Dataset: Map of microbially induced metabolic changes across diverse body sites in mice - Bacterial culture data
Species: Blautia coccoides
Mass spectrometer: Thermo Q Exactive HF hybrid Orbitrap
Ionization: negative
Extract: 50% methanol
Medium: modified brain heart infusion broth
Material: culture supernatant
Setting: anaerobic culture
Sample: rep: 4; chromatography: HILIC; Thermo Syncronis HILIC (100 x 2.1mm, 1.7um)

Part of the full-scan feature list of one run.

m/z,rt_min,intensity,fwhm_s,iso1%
236.894,4.28,1.6e4,16,-
165.076,4.28,1.1e4,9,-
171.052,4.29,9.0e4,6,-
128.046,4.29,3.6e4,7,-
160.841,4.29,3.0e4,36,-
278.827,4.29,1.6e4,17,-
183.029,4.29,1.4e4,7,-
297.934,4.29,1.4e4,17,-
95.050,4.29,1.3e4,5,-
299.918,4.29,1.2e4,73,-
280.824,4.29,1.1e4,7,-
168.989,4.30,3.5e4,4,-
267.856,4.30,3.1e4,12,-
139.039,4.30,2.5e4,7,-
212.978,4.30,2.3e4,4,-
269.853,4.30,2.1e4,6,-
117.928,4.31,7.3e4,122,7
198.088,4.31,7.0e4,7,-
176.874,4.31,3.5e4,25,-
225.914,4.31,2.3e4,12,-
202.071,4.31,2.1e4,8,-
245.077,4.31,1.6e4,7,-
214.071,4.32,4.0e4,6,-
283.129,4.32,2.1e4,6,-
229.915,4.32,1.2e4,69,-
266.088,4.32,1.2e4,8,-
178.871,4.32,1.1e4,24,-
170.045,4.34,3.9e4,25,-
135.894,4.34,2.8e4,7,-
236.960,4.34,1.3e4,5,-
117.019,4.35,9.7e4,53,-
205.022,4.35,7.9e4,5,10
222.051,4.35,3.9e4,6,-
227.066,4.35,3.1e4,6,-
241.973,4.35,2.9e4,29,-
134.047,4.35,2.8e4,7,-
138.032,4.35,2.6e4,6,-
144.959,4.35,2.3e4,48,-
302.065,4.35,2.0e4,7,-
282.965,4.35,1.9e4,5,-
153.868,4.35,1.9e4,9,-
351.104,4.35,1.6e4,9,-
356.120,4.35,1.4e4,9,-
132.900,4.35,1.2e4,6,-
244.967,4.36,6.3e4,16,12
173.962,4.36,2.0e4,25,-
237.039,4.36,2.0e4,5,-
367.124,4.36,1.6e4,5,-
183.040,4.36,1.5e4,6,-
277.072,4.36,1.4e4,9,-
287.040,4.36,1.3e4,6,-
259.129,4.37,2.5e4,8,-
89.040,4.37,2.4e4,20,-
300.098,4.38,9.7e4,6,-
160.061,4.38,8.9e4,8,-
314.098,4.38,7.3e4,7,11
425.239,4.38,6.8e4,9,21
297.069,4.38,6.7e4,7,12
146.045,4.38,5.9e4,11,-
459.172,4.38,3.6e4,5,17
329.006,4.38,3.3e4,6,-
336.080,4.38,2.8e4,6,-
265.058,4.38,2.2e4,6,-
372.158,4.38,2.1e4,6,-
409.145,4.38,1.6e4,6,-
200.056,4.38,1.5e4,6,-
283.067,4.40,5.3e4,6,11
298.128,4.40,5.0e4,5,17
149.027,4.40,2.4e4,77,-
136.862,4.40,1.5e4,6,-
341.095,4.40,1.5e4,7,-
262.038,4.41,7.6e4,5,8
291.957,4.42,4.6e4,5,-
318.894,4.42,3.7e4,6,-
354.871,4.42,2.3e4,5,-
422.122,4.42,1.3e4,4,-
243.061,4.43,8.9e4,8,8
316.897,4.43,7.5e4,6,-
260.020,4.43,5.1e4,5,-
158.045,4.43,5.1e4,6,-
352.874,4.43,2.7e4,5,-
219.044,4.43,2.4e4,8,20
374.171,4.43,2.4e4,5,-
226.082,4.43,2.3e4,7,-
299.031,4.43,2.1e4,4,-
159.869,4.43,1.7e4,6,-
385.073,4.43,1.6e4,4,-
277.049,4.43,1.6e4,6,-
182.874,4.43,1.5e4,8,-
346.976,4.43,1.5e4,6,-
249.991,4.43,1.4e4,4,-
477.138,4.43,1.1e4,3,-
304.046,4.43,1.1e4,6,-
118.992,4.43,1.1e4,5,-
274.955,4.43,1.1e4,5,-
162.982,4.44,2.4e4,7,-
519.211,4.44,1.7e4,5,-
89.040,4.46,1.8e4,7,-
362.147,4.47,5.7e4,5,13
411.187,4.47,5.2e4,5,17
